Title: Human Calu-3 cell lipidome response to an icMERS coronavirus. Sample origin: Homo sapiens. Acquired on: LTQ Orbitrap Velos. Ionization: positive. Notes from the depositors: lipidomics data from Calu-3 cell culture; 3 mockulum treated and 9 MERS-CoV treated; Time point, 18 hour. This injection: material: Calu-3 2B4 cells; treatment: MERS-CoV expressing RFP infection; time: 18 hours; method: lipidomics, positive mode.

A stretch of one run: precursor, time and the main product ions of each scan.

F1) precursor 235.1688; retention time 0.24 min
128.932;14 | 134.111;16 | 146.866;23 | 159.023;14 | 177.041;22 | 179.182;48 | 189.209;14 | 192.810;31 | 217.170;100 | 218.089;14

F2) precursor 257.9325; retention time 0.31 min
103.866;18 | 112.045;18 | 132.067;39 | 150.134;23 | 179.023;18 | 183.920;30 | 198.051;61 | 216.947;81 | 240.028;100 | 241.071;76

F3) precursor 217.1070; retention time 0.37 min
83.103;9 | 111.090;15 | 129.141;15 | 154.991;82 | 157.040;14 | 173.021;74 | 175.086;9 | 189.116;9 | 199.044;100 | 200.012;14

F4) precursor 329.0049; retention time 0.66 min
98.973;5 | 174.864;13 | 176.964;8 | 209.074;15 | 233.117;6 | 244.925;7 | 251.026;50 | 253.004;100 | 255.210;8 | 311.177;20

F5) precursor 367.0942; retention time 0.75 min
235.061;9 | 278.116;6 | 306.791;10 | 308.958;100 | 325.152;7 | 340.174;51 | 345.699;15 | 349.416;20 | 350.194;8 | 359.098;11

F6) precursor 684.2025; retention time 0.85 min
221.202;7 | 341.050;27 | 355.161;19 | 371.217;8 | 429.183;100 | 445.270;6 | 546.248;6 | 626.541;14 | 665.832;5 | 666.869;17

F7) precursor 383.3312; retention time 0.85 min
109.150;11 | 178.093;15 | 265.172;14 | 271.141;18 | 322.972;52 | 327.343;39 | 338.914;18 | 340.806;11 | 364.979;100 | 366.152;60

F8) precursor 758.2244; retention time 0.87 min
281.035;77 | 299.165;14 | 306.037;11 | 341.055;38 | 355.053;23 | 429.168;42 | 503.129;100 | 695.979;14 | 727.039;15 | 736.776;22

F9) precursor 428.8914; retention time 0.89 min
269.138;6 | 270.221;13 | 271.301;7 | 319.006;100 | 341.029;89 | 359.239;11 | 366.227;6 | 371.049;6 | 402.139;5 | 411.497;20

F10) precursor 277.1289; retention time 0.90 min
177.097;26 | 194.151;10 | 203.210;67 | 218.903;13 | 233.136;8 | 236.875;14 | 241.035;14 | 249.217;15 | 259.110;100 | 259.956;25

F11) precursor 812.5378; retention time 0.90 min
207.991;17 | 406.120;5 | 530.325;8 | 605.758;19 | 627.614;100 | 655.056;4 | 714.735;6 | 725.740;21 | 769.002;5

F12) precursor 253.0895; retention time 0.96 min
128.968;22 | 141.122;13 | 175.087;19 | 176.948;18 | 195.034;27 | 197.091;13 | 217.253;79 | 218.106;23 | 235.139;100 | 235.955;20

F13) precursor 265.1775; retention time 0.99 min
123.091;7 | 135.027;15 | 163.104;7 | 165.147;8 | 177.213;12 | 187.136;7 | 206.140;63 | 207.078;12 | 247.225;100 | 248.239;6

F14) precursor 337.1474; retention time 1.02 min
189.084;12 | 193.201;18 | 273.121;10 | 277.280;8 | 279.120;100 | 281.187;16 | 293.231;41 | 301.357;29 | 319.241;63 | 321.029;22

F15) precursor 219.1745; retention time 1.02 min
147.155;3 | 158.910;3 | 164.141;4 | 170.219;3 | 189.922;3 | 206.975;4 | 219.174;100

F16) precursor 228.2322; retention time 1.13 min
85.083;37 | 88.097;27 | 101.976;39 | 110.998;28 | 121.042;32 | 122.161;44 | 141.166;22 | 184.818;44 | 210.171;77 | 211.108;100

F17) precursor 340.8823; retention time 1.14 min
161.037;19 | 165.031;5 | 251.211;14 | 277.272;13 | 280.874;42 | 282.225;9 | 297.187;13 | 298.967;21 | 315.940;14 | 323.318;100

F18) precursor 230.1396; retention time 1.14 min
115.869;3 | 121.141;4 | 230.140;100

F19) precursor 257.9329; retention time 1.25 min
89.047;15 | 153.161;18 | 195.241;20 | 216.188;43 | 217.057;68 | 235.032;20 | 237.976;11 | 238.938;20 | 241.252;100 | 241.895;14

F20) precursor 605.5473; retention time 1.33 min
173.083;54 | 265.317;99 | 468.882;53 | 521.904;84 | 544.492;57 | 547.489;66 | 565.431;89 | 587.335;91 | 587.948;100 | 589.542;68

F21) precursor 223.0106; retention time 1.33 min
121.098;11 | 159.139;10 | 163.862;13 | 165.089;53 | 177.188;36 | 179.114;47 | 195.133;15 | 205.201;100 | 206.154;14 | 207.148;46

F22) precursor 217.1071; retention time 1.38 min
110.974;13 | 130.115;11 | 155.060;100 | 161.055;9 | 173.020;77 | 175.112;6 | 199.046;74 | 200.113;6

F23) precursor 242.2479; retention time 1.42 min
88.112;7 | 170.140;7 | 189.111;8 | 195.246;9 | 198.016;36 | 201.208;30 | 206.142;10 | 224.229;45 | 225.135;100 | 226.005;10

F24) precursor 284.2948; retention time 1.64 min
111.928;8 | 165.052;12 | 202.944;9 | 210.257;9 | 223.079;11 | 225.039;19 | 243.276;9 | 249.296;70 | 256.272;13 | 267.302;100

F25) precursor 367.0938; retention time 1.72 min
151.065;9 | 193.153;11 | 255.152;12 | 266.842;10 | 307.299;12 | 308.994;100 | 323.992;10 | 331.242;13 | 340.177;46 | 349.289;46

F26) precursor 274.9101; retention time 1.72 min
135.134;18 | 164.919;37 | 213.965;8 | 215.182;16 | 216.169;8 | 229.221;33 | 233.130;14 | 247.256;50 | 257.053;100 | 258.165;37

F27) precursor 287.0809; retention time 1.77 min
135.146;24 | 177.135;79 | 179.163;14 | 199.046;43 | 231.254;20 | 245.140;15 | 251.198;18 | 256.104;29 | 269.017;100 | 270.302;37

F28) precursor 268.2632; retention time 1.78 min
98.089;11 | 126.942;12 | 151.018;13 | 165.025;14 | 180.128;11 | 186.922;22 | 193.199;11 | 195.197;19 | 250.197;49 | 251.270;100

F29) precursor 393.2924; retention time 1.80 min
150.984;32 | 263.214;56 | 281.136;100 | 308.870;36 | 321.082;26 | 348.982;73 | 351.831;40 | 357.717;26 | 368.012;34 | 375.360;99

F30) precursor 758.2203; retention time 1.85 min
267.209;11 | 281.058;72 | 355.069;40 | 429.182;80 | 502.605;16 | 503.314;100 | 519.279;14 | 658.888;10 | 714.236;11 | 715.076;14

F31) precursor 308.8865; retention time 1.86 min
117.059;12 | 203.099;10 | 249.266;13 | 251.260;15 | 266.983;12 | 277.193;14 | 288.971;12 | 290.300;16 | 291.248;100 | 292.182;17

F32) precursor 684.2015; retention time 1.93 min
269.060;4 | 341.114;7 | 355.192;12 | 429.166;100 | 429.863;6 | 512.819;7 | 623.421;4 | 662.508;5 | 666.232;11

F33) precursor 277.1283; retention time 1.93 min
81.088;7 | 163.010;8 | 181.100;26 | 203.173;31 | 204.847;12 | 219.093;8 | 235.202;15 | 237.009;10 | 241.190;8 | 259.050;100

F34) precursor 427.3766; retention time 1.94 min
111.062;6 | 128.995;6 | 185.093;15 | 203.222;5 | 269.172;100 | 287.172;28 | 306.900;6 | 315.281;21 | 328.987;6 | 409.143;12

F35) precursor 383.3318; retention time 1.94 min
221.104;13 | 269.150;11 | 281.163;10 | 285.081;20 | 295.268;11 | 296.121;9 | 322.927;31 | 339.080;21 | 365.118;100 | 366.128;19

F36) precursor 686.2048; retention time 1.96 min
342.088;20 | 355.141;18 | 357.115;28 | 429.222;69 | 430.082;43 | 431.221;100 | 600.800;10 | 643.073;48 | 643.848;10 | 653.311;13

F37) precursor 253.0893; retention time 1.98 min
136.986;8 | 165.216;6 | 193.082;14 | 194.134;6 | 195.101;19 | 196.998;6 | 207.213;9 | 211.166;8 | 225.156;6 | 235.228;100

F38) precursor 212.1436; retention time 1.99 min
138.101;22 | 153.144;26 | 171.089;16 | 177.009;8 | 184.203;7 | 194.209;41 | 195.238;100

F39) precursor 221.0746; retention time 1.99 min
56.084;8 | 123.128;12 | 124.847;6 | 128.955;13 | 137.040;13 | 147.194;19 | 165.200;11 | 177.190;12 | 179.202;33 | 203.211;100

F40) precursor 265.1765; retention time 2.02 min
83.102;5 | 95.076;6 | 161.114;6 | 167.087;6 | 177.172;6 | 193.150;5 | 206.107;51 | 207.143;6 | 223.084;7 | 247.279;100

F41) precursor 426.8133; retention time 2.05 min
111.083;6 | 129.045;16 | 203.164;7 | 269.264;100 | 287.239;31 | 315.340;39 | 328.907;23 | 381.344;7 | 408.992;18 | 410.011;8

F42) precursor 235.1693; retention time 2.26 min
129.031;25 | 157.181;11 | 161.134;11 | 178.120;8 | 179.174;46 | 190.918;21 | 204.107;11 | 207.260;17 | 217.085;100 | 218.017;27

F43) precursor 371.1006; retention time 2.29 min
129.029;12 | 147.026;6 | 241.249;11 | 259.177;25 | 271.295;5 | 353.235;4 | 355.058;100

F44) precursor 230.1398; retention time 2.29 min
168.794;3 | 202.078;4 | 230.140;100

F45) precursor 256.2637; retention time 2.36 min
146.950;46 | 193.104;20 | 197.097;73 | 212.126;26 | 212.996;53 | 214.025;24 | 227.258;21 | 234.004;24 | 239.212;100 | 241.183;20

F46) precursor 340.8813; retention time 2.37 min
167.012;9 | 209.106;5 | 238.844;4 | 280.254;5 | 280.995;15 | 283.004;9 | 295.040;5 | 323.035;100

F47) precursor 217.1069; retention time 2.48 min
111.127;18 | 129.038;12 | 129.982;15 | 155.050;94 | 158.137;9 | 173.082;100 | 176.145;5 | 185.937;5 | 195.196;7 | 199.140;100

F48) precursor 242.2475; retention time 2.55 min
109.137;13 | 121.111;8 | 162.915;21 | 198.047;15 | 199.018;13 | 201.885;14 | 207.264;22 | 213.248;12 | 224.238;63 | 225.157;100

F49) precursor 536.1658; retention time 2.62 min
147.066;14 | 149.044;49 | 221.084;12 | 223.064;12 | 281.051;100 | 299.062;60 | 341.020;13 | 344.975;13 | 409.799;8 | 415.036;49

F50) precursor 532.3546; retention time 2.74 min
375.172;100 | 431.234;85 | 487.297;32 | 532.355;5

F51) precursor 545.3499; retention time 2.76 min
489.340;7 | 499.461;6 | 500.428;9 | 509.230;10 | 526.604;7 | 527.377;100 | 528.395;13 | 534.270;8 | 536.239;6 | 536.986;28

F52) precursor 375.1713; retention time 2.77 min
263.047;46 | 319.109;100 | 375.172;59

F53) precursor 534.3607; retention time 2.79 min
320.114;4 | 375.172;18 | 376.175;73 | 377.178;81 | 431.236;4 | 432.237;43 | 433.240;100 | 488.299;5 | 489.303;43 | 534.360;8

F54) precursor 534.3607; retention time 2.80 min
432.309;14 | 433.293;18 | 487.508;6 | 488.405;52 | 489.346;100

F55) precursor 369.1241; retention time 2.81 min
159.948;31 | 160.996;20 | 161.987;100 | 208.051;19 | 210.088;5 | 234.095;6 | 337.123;20

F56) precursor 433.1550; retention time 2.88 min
215.082;8 | 223.073;8 | 244.931;11 | 279.072;24 | 321.009;28 | 335.145;6 | 376.212;9 | 377.122;100 | 415.195;5 | 416.251;9

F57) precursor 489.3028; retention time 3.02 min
320.113;14 | 321.115;14 | 375.172;9 | 376.175;61 | 377.178;100 | 432.239;4 | 433.241;18

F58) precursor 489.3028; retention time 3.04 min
376.221;6 | 377.218;11 | 432.335;32 | 433.290;100

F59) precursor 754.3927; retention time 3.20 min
268.150;100 | 613.690;11 | 687.546;20 | 701.479;15 | 709.604;75 | 719.220;20 | 736.520;46 | 737.490;62 | 742.801;13 | 746.315;10

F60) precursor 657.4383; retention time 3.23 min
171.149;42 | 313.116;9 | 369.185;17 | 370.187;20 | 371.190;17 | 477.138;21 | 544.192;31 | 545.197;80 | 600.259;15 | 601.260;100
